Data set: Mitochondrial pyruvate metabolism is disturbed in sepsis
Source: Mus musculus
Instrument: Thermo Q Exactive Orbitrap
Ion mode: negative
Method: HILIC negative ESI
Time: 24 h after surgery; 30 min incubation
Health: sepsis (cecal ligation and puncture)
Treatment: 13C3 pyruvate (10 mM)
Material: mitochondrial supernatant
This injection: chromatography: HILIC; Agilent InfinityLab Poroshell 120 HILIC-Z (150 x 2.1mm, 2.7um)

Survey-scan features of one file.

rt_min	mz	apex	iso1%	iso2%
22.83	259.137	1.9e6	-	-
22.83	299.196	3.9e5	-	-
22.84	284.186	3.2e6	19	-
22.84	113.061	2.7e6	7	-
22.84	115.076	2.0e6	-	-
22.84	501.281	5.4e5	-	-
22.84	321.129	3.1e5	-	-
22.85	127.076	5.2e6	-	-
22.85	183.102	3.4e6	-	-
22.85	230.175	1.7e6	-	-
22.85	139.113	6.2e5	-	-
22.85	169.050	4.5e5	-	-
22.85	241.192	3.2e5	-	-
22.88	85.030	2.3e6	-	-
22.88	254.103	1.4e6	-	-
22.88	178.087	1.3e6	-	-
22.88	330.154	8.3e5	-	-
22.88	194.155	3.1e5	-	-
22.89	312.144	5.0e5	-	-
22.89	210.077	1.1e7	-	-
22.89	358.058	7.2e5	-	-
22.93	271.137	7.0e5	-	-
22.94	471.271	9.0e5	27	-
22.94	438.198	4.9e5	-	-
22.94	212.123	4.1e5	-	-
22.94	230.130	3.2e5	-	-
22.95	73.029	4.7e6	-	-
22.95	327.264	2.2e6	19	-
22.95	211.080	1.3e6	-	-
22.96	212.136	6.4e5	-	-
22.97	156.139	2.0e6	11	-
22.97	487.266	3.7e5	-	-
22.98	237.124	6.4e5	-	-
22.98	310.237	3.8e5	-	-
22.98	171.122	3.5e5	-	-
22.99	455.275	1.6e6	28	-
22.99	422.202	1.5e6	-	-
22.99	441.296	1.1e6	23	-
22.99	457.291	4.8e5	-	-
23.00	425.264	1.9e6	24	-
23.00	294.131	1.0e6	-	-
23.00	328.048	8.0e5	-	-
23.00	441.260	6.4e5	-	-
23.00	401.228	3.6e5	-	-
23.00	541.313	3.0e5	-	-
23.01	73.029	6.1e6	-	-
23.01	169.087	2.6e6	-	-
23.01	308.116	3.2e5	-	-
23.02	116.929	1.1e7	-	-
23.02	188.093	2.1e6	-	-
23.02	498.318	5.9e5	-	-
23.02	353.242	3.1e5	-	-
23.04	285.181	1.6e6	18	-
23.04	125.097	8.4e5	-	-
23.04	288.144	4.1e5	-	-
23.04	228.119	3.2e5	-	-
23.05	214.136	4.5e5	-	-
23.05	293.222	3.7e5	-	-
23.07	226.138	2.7e6	-	-
23.07	226.137	9.4e5	-	-
23.09	512.334	5.8e5	-	-
23.09	513.318	4.5e5	-	-
23.09	226.133	4.1e5	-	-
23.09	287.168	3.3e5	-	-
23.10	439.280	4.7e6	27	-
23.10	220.134	7.9e5	-	-
23.10	511.339	7.6e5	-	-
23.10	461.262	6.1e5	-	-
23.10	415.244	5.1e5	-	-
23.10	262.121	5.1e5	-	-
23.10	499.302	3.7e5	-	-
23.10	386.253	3.5e5	-	-
23.10	509.323	3.5e5	-	-
23.10	102.932	3.3e5	-	-
23.10	201.132	3.2e5	-	-
23.11	469.291	2.7e6	31	-
23.11	454.299	2.5e6	-	-
23.11	455.312	2.3e6	-	-
23.11	227.142	1.6e6	-	-
23.11	226.135	8.0e5	-	-
23.11	437.222	6.5e5	-	-
23.11	497.323	5.4e5	-	-
23.11	401.264	4.2e5	-	-
23.11	299.185	4.2e5	-	-
23.11	483.307	3.9e5	-	-
23.11	527.334	3.6e5	-	-
23.11	525.318	3.5e5	-	-
23.11	555.329	3.3e5	-	-
23.12	116.928	1.1e7	-	-
23.12	228.151	2.7e6	11	-
23.12	228.148	2.3e6	14	-
23.12	298.165	1.6e6	22	-
23.12	226.139	3.1e6	-	-
23.12	308.146	2.1e6	-	-
23.12	209.105	1.2e6	-	-
23.12	226.180	5.7e5	-	-
23.12	315.227	3.1e5	-	-
23.13	467.276	5.7e5	-	-
23.13	465.297	4.5e5	-	-
23.13	485.286	4.1e5	-	-
23.13	483.271	3.3e5	-	-
23.14	453.296	9.5e6	-	-
23.14	436.218	3.3e6	-	-
23.14	322.131	1.6e6	-	-
23.14	481.291	1.3e6	29	-
23.14	525.354	1.0e6	-	-
23.14	475.278	9.2e5	-	-
23.14	241.108	6.8e5	-	-
23.14	456.315	5.5e5	-	-
23.14	471.307	4.1e5	-	-
23.14	248.165	4.0e5	-	-
23.15	238.144	3.8e6	-	-
23.15	450.296	5.9e5	-	-
23.16	326.068	4.2e5	-	-
23.16	455.302	3.4e5	-	-
23.17	493.328	4.9e5	-	-
23.17	336.147	3.9e5	-	-
23.17	450.234	3.6e5	-	-
23.17	526.358	3.4e5	-	-
23.18	388.196	4.2e5	-	-
23.18	173.118	3.5e5	-	-
23.18	310.125	3.2e5	-	-
23.20	226.139	2.8e6	-	-
23.20	226.150	2.2e6	13	-
23.20	507.344	2.1e6	27	-
23.20	261.153	1.5e6	-	-
23.20	328.248	1.1e6	-	-
23.20	226.152	9.3e5	-	-
23.20	224.148	7.3e5	-	-
23.20	580.433	6.4e5	35	-
23.20	169.123	5.9e5	-	-
23.21	126.092	4.2e5	-	-
23.22	270.243	5.9e6	18	-
23.22	311.121	3.1e5	-	-
23.23	353.279	8.1e6	21	3
23.23	99.009	9.2e5	-	-
23.23	225.100	7.7e5	-	-
23.23	309.150	3.2e5	-	-
23.24	223.145	5.7e6	-	-
23.24	165.056	6.4e5	-	-
23.24	172.134	5.3e5	-	-
23.24	194.082	5.3e5	-	-
23.24	439.317	3.8e5	-	-
23.25	509.287	3.2e5	-	-
23.26	201.113	1.9e6	12	-
23.26	226.154	5.0e5	-	-
23.26	226.156	3.2e5	-	-
23.27	354.063	1.1e6	-	-
23.27	262.180	9.3e5	-	-
23.27	468.344	3.0e5	-	-
23.29	244.118	1.6e6	-	-
23.29	195.102	3.1e5	-	-
23.30	373.233	3.1e5	-	-
23.31	282.133	3.9e6	-	-
23.33	99.009	8.9e5	-	-
23.33	315.118	7.2e5	-	-
23.33	539.334	5.0e5	-	-
23.33	325.175	7.7e5	-	-
23.33	348.156	3.0e5	-	-
23.34	271.154	9.7e5	-	-
23.34	283.137	5.7e5	-	-
23.35	301.212	1.5e6	19	-
23.35	179.108	3.6e5	-	-
23.35	164.084	3.1e5	-	-
23.36	180.103	2.3e6	11	-
23.36	224.092	1.3e6	-	-
23.36	372.201	9.5e5	23	-
23.40	300.144	1.1e6	-	-
23.41	314.196	2.6e6	-	-
23.41	185.118	7.6e5	-	-
23.41	211.117	6.3e5	-	-
23.44	210.113	5.7e6	-	-
23.44	244.155	4.7e6	14	-
23.44	314.159	1.3e6	-	-
23.44	338.268	3.6e5	-	-
23.45	315.199	4.3e5	-	-
23.48	139.076	4.8e6	-	-
23.48	241.192	9.9e5	-	-
23.50	379.295	1.2e6	26	-
23.52	251.115	8.7e5	-	-
23.52	140.080	4.1e5	-	-
23.53	282.206	1.3e6	-	-
23.53	258.170	1.1e6	-	-
23.53	198.088	7.8e5	-	-
23.54	215.128	4.7e6	13	-
23.54	99.009	9.5e5	-	-
23.54	283.238	8.5e5	-	-
23.54	566.454	3.0e5	-	-
23.55	226.140	4.1e5	-	-
23.57	343.258	2.7e6	20	-
23.57	339.300	1.4e6	-	-
23.57	225.160	3.1e5	-	-
23.57	206.118	3.2e6	-	-
23.57	400.325	1.1e6	-	-
23.57	221.129	3.9e5	-	-
23.59	375.277	4.7e5	-	-
23.59	137.061	4.1e5	-	-
23.59	493.328	3.0e5	-	-
23.60	332.162	4.4e5	-	-
23.60	207.122	4.1e5	-	-
